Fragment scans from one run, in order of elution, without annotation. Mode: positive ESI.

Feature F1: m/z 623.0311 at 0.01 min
<mz_values>105.983 125.990 162.964 232.921 246.913 269.940 269.997 287.945 289.939 290.936 291.937 309.956 331.956 333.948 349.967 351.959 353.006 353.955 371.971 373.966 393.969 411.977 413.978 414.969 415.972 433.982 455.987 457.982 475.994 477.988 478.999 540.005 541.015 558.019 559.032 623.033</mz_values>
<intensity_values>8 7 8 6 6 9 9 6 10 6 9 6 14 12 6 11 6 12 8 6 31 9 13 9 20 6 23 27 19 46 7 96 14 42 8 100</intensity_values>

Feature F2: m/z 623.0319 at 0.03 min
<mz_values>103.004 125.991 232.923 254.927 289.942 290.926 291.945 309.956 311.943 331.009 331.952 333.944 349.957 351.953 353.958 354.943 370.961 371.973 372.957 373.963 393.970 394.360 395.966 413.977 415.971 416.954 455.989 457.980 475.990 477.988 478.982 540.007 558.014 559.013 602.015 623.032</mz_values>
<intensity_values>7 7 5 6 5 5 6 10 7 6 12 9 5 8 11 5 7 5 5 13 19 7 9 18 19 6 12 6 27 32 5 94 39 7 6 100</intensity_values>

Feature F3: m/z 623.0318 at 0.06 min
<mz_values>125.990 168.974 224.212 245.938 246.917 248.983 269.930 289.943 290.929 291.944 292.928 303.967 309.952 311.943 331.954 334.935 351.963 353.952 371.968 393.970 411.983 413.977 415.972 416.957 433.986 455.990 456.994 457.985 475.994 477.988 478.984 540.006 541.011 558.018 559.025 623.032</mz_values>
<intensity_values>12 5 5 5 8 6 9 9 8 5 7 5 6 10 11 5 9 7 10 24 11 13 11 7 7 14 7 9 18 37 6 99 14 47 6 100</intensity_values>

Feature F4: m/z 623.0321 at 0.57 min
<mz_values>121.999 125.994 246.921 247.932 267.939 269.943 287.947 289.942 309.947 331.953 333.946 349.964 351.959 352.947 353.959 360.194 373.963 393.967 394.965 395.971 413.978 414.974 415.974 416.949 455.983 457.984 475.996 477.988 495.990 540.005 541.010 542.018 558.016 559.023 602.017 623.034</mz_values>
<intensity_values>4 5 4 6 6 6 6 10 4 21 6 7 7 5 8 4 4 23 5 5 8 6 14 5 13 7 17 33 7 76 11 4 29 7 7 100</intensity_values>

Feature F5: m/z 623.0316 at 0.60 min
<mz_values>168.002 204.973 228.973 245.930 267.940 289.942 290.928 291.942 294.939 310.945 311.944 329.962 331.952 333.946 351.963 352.948 353.958 354.944 371.972 393.973 394.971 395.964 396.953 413.973 415.975 455.988 457.987 475.988 477.988 478.981 480.000 540.005 541.005 558.018 559.019 623.032</mz_values>
<intensity_values>5 4 5 5 4 5 6 5 4 5 6 4 10 5 8 5 5 6 5 12 7 6 5 24 25 18 5 20 22 4 5 100 11 29 6 82</intensity_values>

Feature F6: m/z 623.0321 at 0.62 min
<mz_values>206.970 247.930 269.940 271.934 274.929 287.947 289.942 291.936 309.945 310.957 331.954 333.947 349.964 351.959 352.947 353.955 354.939 393.970 394.957 395.970 396.965 411.975 413.979 415.973 416.968 455.987 457.981 475.993 477.988 478.978 494.004 498.978 540.005 541.008 558.017 623.033</mz_values>
<intensity_values>7 6 7 5 6 13 23 6 6 5 27 8 5 9 7 16 5 27 7 11 7 5 14 13 5 7 12 26 55 7 7 6 100 19 36 94</intensity_values>

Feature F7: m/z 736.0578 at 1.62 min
<mz_values>115.037 116.040 193.995 278.872 302.793 361.180 366.850 377.035 393.784 407.815 425.944 437.056 440.833 444.841 466.857 482.937 510.230 511.776 514.793 516.915 550.755 566.825 572.947 576.889 582.843 584.577 584.774 596.785 622.304 643.451 644.012 645.003 645.980 658.892 721.940 734.029</mz_values>
<intensity_values>28 13 8 8 12 10 10 13 11 14 9 11 8 9 15 6 10 8 13 13 10 9 7 8 13 7 10 13 10 7 100 8 9 7 11 9</intensity_values>

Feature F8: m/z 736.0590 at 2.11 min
<mz_values>115.035 149.013 278.185 312.957 355.843 405.082 515.723 517.752 530.755 559.664 563.961 572.752 574.833 586.737 608.879 609.139 609.713 632.731 644.013 645.009 646.016 647.117 693.674</mz_values>
<intensity_values>24 11 10 11 8 9 5 8 6 7 10 6 5 7 5 8 5 6 100 17 13 8 5</intensity_values>

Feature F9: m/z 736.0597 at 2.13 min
<mz_values>115.038 151.052 358.932 384.923 402.430 439.857 484.935 505.821 516.725 528.838 530.805 545.733 546.746 568.805 617.661 619.016 639.710 644.009 644.102 645.006 646.021 664.506</mz_values>
<intensity_values>10 7 13 8 10 7 7 10 7 8 5 5 8 9 7 8 8 100 4 18 6 4</intensity_values>

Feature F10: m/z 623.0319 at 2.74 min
<mz_values>125.990 168.002 188.009 245.938 268.979 273.023 290.928 291.938 304.126 312.004 329.957 331.954 336.950 351.957 353.962 354.945 391.979 393.971 394.983 395.965 411.980 413.982 415.967 455.985 456.992 457.985 475.992 477.986 478.960 478.996 540.006 541.007 542.003 558.016 559.012 623.032</mz_values>
<intensity_values>9 11 6 14 8 6 7 11 6 6 6 13 7 11 6 7 8 20 7 10 6 22 30 15 7 8 24 34 6 12 100 14 7 41 9 94</intensity_values>

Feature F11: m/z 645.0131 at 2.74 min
<mz_values>147.089 148.064 157.042 213.128 233.064 249.121 300.153 300.966 315.914 330.183 348.108 382.027 392.900 399.202 402.131 402.167 406.888 417.234 419.902 442.228 449.460 450.999 462.850 469.309 476.029 484.270 494.945 498.280 545.236 563.173 566.172 570.309 584.735 620.029 629.320 645.013</mz_values>
<intensity_values>26 30 34 34 40 33 37 30 33 30 39 36 28 28 30 33 34 39 50 28 28 27 42 44 39 32 38 29 44 31 33 42 32 31 36 100</intensity_values>

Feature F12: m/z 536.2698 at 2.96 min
<mz_values>84.043 104.052 110.069 129.100 157.100 159.093 161.071 169.132 173.091 185.091 187.105 189.087 194.056 215.103 233.173 246.121 261.151 284.155 285.165 291.066 305.150 308.022 342.111 343.156 346.168 350.121 350.974 354.116 364.182 370.139 382.024 413.249 414.224 453.045 461.163 525.201</mz_values>
<intensity_values>17 18 14 17 13 13 15 19 21 100 14 17 15 14 13 23 12 20 13 17 15 13 17 13 17 17 19 16 15 16 16 14 13 13 13 15</intensity_values>

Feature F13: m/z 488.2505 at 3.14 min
<mz_values>87.099 99.090 112.085 120.076 129.099 130.063 132.080 147.111 183.148 186.126 187.083 191.041 193.774 201.108 201.131 203.103 204.104 205.103 209.105 213.142 231.936 241.134 243.128 245.126 251.114 257.074 258.108 258.157 259.156 284.926 302.174 312.106 362.106 371.191 397.195 455.727</mz_values>
<intensity_values>12 11 14 10 10 43 11 11 10 14 24 10 12 10 11 100 19 10 10 30 11 33 10 11 12 12 10 22 9 10 19 10 10 9 10 13</intensity_values>

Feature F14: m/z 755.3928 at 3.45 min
<mz_values>86.098 130.050 168.135 184.102 185.162 203.070 203.106 212.102 213.099 213.159 229.153 268.145 310.167 314.051 316.155 333.086 338.192 343.201 352.200 365.097 387.224 410.232 440.250 440.327 452.863 499.226 511.209 521.222 528.248 536.297 608.703 621.967 709.469 710.354 720.333 755.395</mz_values>
<intensity_values>14 11 12 12 11 14 14 91 12 14 100 12 11 14 12 11 12 14 16 11 14 13 81 15 13 12 13 12 19 11 12 11 12 15 13 21</intensity_values>

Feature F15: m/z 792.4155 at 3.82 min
<mz_values>147.075 148.065 173.061 187.110 195.093 197.153 226.112 231.096 233.165 234.173 244.105 261.159 262.159 272.124 315.221 320.065 337.020 367.192 369.272 373.174 374.243 385.207 401.170 407.419 419.175 431.262 516.179 532.261 533.271 593.503 615.254 644.009 645.362 730.974 759.237 792.417</mz_values>
<intensity_values>15 16 13 14 16 13 16 13 31 22 16 100 22 33 13 14 12 13 13 16 15 38 19 14 51 13 14 59 20 16 13 17 16 13 13 27</intensity_values>

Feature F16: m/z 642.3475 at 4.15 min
<mz_values>86.092 200.179 203.102 204.915 210.112 222.095 227.173 229.159 253.118 267.231 287.023 300.155 301.157 301.180 302.164 310.910 316.115 319.123 319.230 351.268 352.263 353.308 355.970 356.203 385.220 449.941 452.216 467.863 496.228 496.795 499.368 510.313 511.874 524.235 561.278 584.380</mz_values>
<intensity_values>16 15 82 16 16 20 19 17 22 23 19 100 22 16 16 17 23 16 16 16 16 19 17 15 19 17 17 21 22 22 19 24 17 18 16 16</intensity_values>

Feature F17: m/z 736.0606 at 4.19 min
<mz_values>115.033 120.079 130.999 148.052 185.134 198.031 245.115 248.149 250.098 260.104 267.121 272.768 313.097 358.145 361.021 385.216 419.259 433.216 440.212 446.267 525.775 532.152 554.690 606.718 611.025 622.012 632.101 642.907 642.998 644.009 644.094 645.021 664.015 685.036 695.172 725.330</mz_values>
<intensity_values>14 7 7 7 8 9 8 8 6 6 6 6 8 6 6 6 5 8 6 9 6 6 8 5 6 5 5 5 6 100 6 23 6 5 6 5</intensity_values>

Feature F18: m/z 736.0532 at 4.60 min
<mz_values>115.035 197.128 213.122 280.101 315.204 359.972 381.425 397.045 421.064 423.850 433.386 435.876 473.132 488.821 490.973 491.233 510.297 518.027 531.850 548.937 552.707 554.049 575.042 604.238 607.002 607.737 622.051 642.307 644.010 644.203 645.434 646.900 662.427 664.337 697.937 733.678</mz_values>
<intensity_values>27 16 13 12 13 11 13 13 17 10 19 11 12 14 10 11 11 11 12 11 11 13 11 11 11 13 14 11 100 14 12 10 13 11 15 14</intensity_values>

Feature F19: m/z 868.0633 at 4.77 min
<mz_values>133.064 231.095 244.984 247.048 248.054 261.157 288.001 288.116 288.339 296.907 302.894 349.114 376.195 447.234 553.652 590.750 601.578 605.363 610.922 622.686 643.054 644.010 655.086 660.107 667.878 668.731 688.981 699.251 713.993 721.091 721.967 737.782 738.112 751.032 773.992 857.427</mz_values>
<intensity_values>15 12 14 100 14 11 22 11 11 15 14 12 11 11 15 15 12 11 13 11 11 48 13 14 14 12 12 11 14 16 13 15 12 10 11 11</intensity_values>

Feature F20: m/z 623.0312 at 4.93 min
<mz_values>125.996 146.006 151.011 168.971 184.969 202.976 208.962 244.925 287.946 288.935 289.940 291.944 307.954 329.956 331.963 380.223 391.974 393.968 413.971 414.987 415.975 416.956 455.988 456.992 457.984 475.997 477.988 478.070 478.992 540.007 541.008 542.017 558.018 558.113 559.019 623.030</mz_values>
<intensity_values>8 6 6 6 6 6 5 6 7 10 9 5 6 7 9 7 8 18 13 11 18 10 12 7 14 13 34 6 9 100 11 7 18 6 6 63</intensity_values>

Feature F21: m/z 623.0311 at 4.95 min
<mz_values>123.997 125.990 175.032 186.961 204.972 216.131 225.996 247.934 269.936 289.941 291.945 324.844 329.959 331.953 353.960 373.962 391.986 393.971 394.026 395.967 413.976 415.975 419.743 455.988 457.981 475.998 476.983 477.989 478.988 491.114 538.651 540.005 541.003 558.016 618.027 623.029</mz_values>
<intensity_values>7 8 5 13 6 5 5 5 10 10 6 5 6 9 5 5 10 24 6 9 15 10 5 16 13 25 7 36 9 5 5 98 18 28 6 100</intensity_values>

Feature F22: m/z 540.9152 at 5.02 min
<mz_values>113.096 118.068 121.028 125.008 153.001 200.954 202.952 210.066 226.071 241.002 243.102 256.854 274.033 284.058 288.990 296.342 299.108 351.130 352.948 354.946 355.945 359.331 379.035 380.039 381.031 382.036 392.952 395.486 442.911 444.925 446.931 447.963 459.958 485.741 538.922 540.911</mz_values>
<intensity_values>12 14 12 12 24 18 30 19 9 9 10 9 11 10 13 9 11 9 72 71 16 10 100 25 77 14 9 10 10 24 23 11 17 10 10 60</intensity_values>

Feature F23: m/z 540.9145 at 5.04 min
<mz_values>55.905 122.035 131.001 153.000 154.003 181.064 182.074 200.953 203.949 209.059 210.067 211.073 234.925 285.090 299.104 319.208 352.948 353.949 354.946 355.749 355.947 356.945 379.034 380.034 380.077 381.032 382.033 442.923 444.922 446.922 446.968 458.951 460.947 461.953 538.913 540.917</mz_values>
<intensity_values>5 5 5 7 7 9 7 14 5 6 28 8 7 7 6 5 71 16 100 5 17 6 95 24 12 100 15 8 15 12 7 7 5 7 27 38</intensity_values>

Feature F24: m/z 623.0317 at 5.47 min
<mz_values>102.068 131.001 184.013 189.964 204.980 246.979 292.924 331.003 331.957 337.951 349.975 351.952 352.943 353.955 371.970 373.954 393.973 395.969 413.979 415.970 431.373 435.977 455.989 457.980 475.995 477.990 478.061 478.989 498.019 540.006 540.660 541.015 558.017 559.026 607.306 623.034</mz_values>
<intensity_values>8 8 8 8 13 10 12 7 11 8 7 8 10 10 8 10 22 10 16 18 9 11 27 8 13 46 8 11 8 97 7 19 40 14 7 100</intensity_values>

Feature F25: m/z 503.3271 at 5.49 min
<mz_values>73.078 115.042 126.064 155.938 169.843 202.107 219.107 221.994 224.051 235.101 242.151 243.158 244.169 245.170 246.177 246.786 247.073 260.163 261.165 262.173 263.011 263.033 263.159 282.034 307.091 339.220 341.233 354.940 356.672 365.161 370.870 374.173 412.195 413.261 430.102 458.294</mz_values>
<intensity_values>11 7 9 8 10 10 7 9 11 13 14 7 69 15 11 8 10 100 17 9 8 7 8 14 8 7 8 9 10 11 7 10 9 9 9 7</intensity_values>

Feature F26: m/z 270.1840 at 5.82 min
<mz_values>71.901 81.069 104.050 106.034 109.040 120.044 128.060 130.064 132.046 143.069 147.902 154.064 156.088 158.059 159.068 160.072 161.079 161.955 162.054 172.076 173.080 177.041 183.066 184.074 185.080 186.098 196.074 198.090 199.094 210.090 211.093 212.101 213.117 226.163 268.172 270.184</mz_values>
<intensity_values>18 14 14 14 12 14 14 13 14 12 14 13 16 13 100 14 14 16 12 78 18 29 65 41 20 14 45 37 21 81 34 20 13 17 25 72</intensity_values>

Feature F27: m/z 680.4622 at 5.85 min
<mz_values>99.044 102.092 151.006 208.961 227.061 278.922 291.802 294.231 312.900 343.160 355.015 356.289 364.975 404.147 406.007 409.222 419.247 453.184 453.248 458.762 460.796 497.013 497.758 504.066 539.058 541.280 567.365 568.967 597.033 597.130 604.776 622.039 632.676 647.001 657.999 680.462</mz_values>
<intensity_values>22 25 19 13 20 26 17 15 15 12 16 21 15 18 20 12 13 22 12 14 20 15 12 15 13 15 19 11 11 14 13 13 12 14 13 100</intensity_values>

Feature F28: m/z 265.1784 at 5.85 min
<mz_values>83.007 97.099 103.053 105.030 116.982 131.047 132.039 136.073 145.049 146.061 147.055 149.017 154.065 156.082 158.060 159.072 160.041 167.068 168.083 170.912 172.084 177.039 183.068 184.072 192.076 193.088 194.098 196.075 197.084 198.090 209.085 210.090 211.099 224.098 226.127 255.814</mz_values>
<intensity_values>8 9 7 12 9 7 8 11 14 11 10 9 8 9 11 9 14 11 14 11 12 17 36 19 9 8 12 42 17 10 11 100 13 9 8 11</intensity_values>

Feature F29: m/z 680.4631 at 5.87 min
<mz_values>148.973 165.056 212.899 219.125 266.991 295.194 312.756 315.035 321.129 324.225 351.264 355.250 370.212 386.719 386.981 398.944 408.860 412.853 412.966 415.195 415.280 427.036 437.185 443.153 478.926 498.276 507.302 514.996 517.942 540.004 566.139 598.953 610.951 622.019 658.974 680.466</mz_values>
<intensity_values>20 24 27 27 28 31 23 23 23 19 19 29 21 20 22 32 27 25 31 36 24 20 20 32 24 29 23 19 21 26 21 27 20 31 19 100</intensity_values>

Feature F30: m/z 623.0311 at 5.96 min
<mz_values>61.042 89.989 125.988 183.952 248.973 270.979 289.942 301.013 311.949 329.958 331.955 332.948 333.944 351.958 356.957 371.956 375.966 393.964 395.973 413.982 415.975 431.076 455.986 458.111 475.995 477.990 478.991 482.011 528.463 540.005 540.087 541.005 557.949 558.016 621.426 623.033</mz_values>
<intensity_values>7 7 17 7 6 11 18 7 8 8 12 8 12 9 7 8 7 13 7 12 7 7 10 7 31 33 9 7 7 87 10 32 7 36 7 100</intensity_values>

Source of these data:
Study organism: Homo sapiens
Acquired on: maXis
Preparation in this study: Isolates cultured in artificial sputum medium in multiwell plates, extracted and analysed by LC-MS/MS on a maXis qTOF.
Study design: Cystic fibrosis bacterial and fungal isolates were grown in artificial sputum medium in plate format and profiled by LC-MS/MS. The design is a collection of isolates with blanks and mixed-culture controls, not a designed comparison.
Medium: artificial sputum medium
Material: culture
Study: CF Strains ASM Media
Tags: Cystic Fibrosis, isolates, pathogen
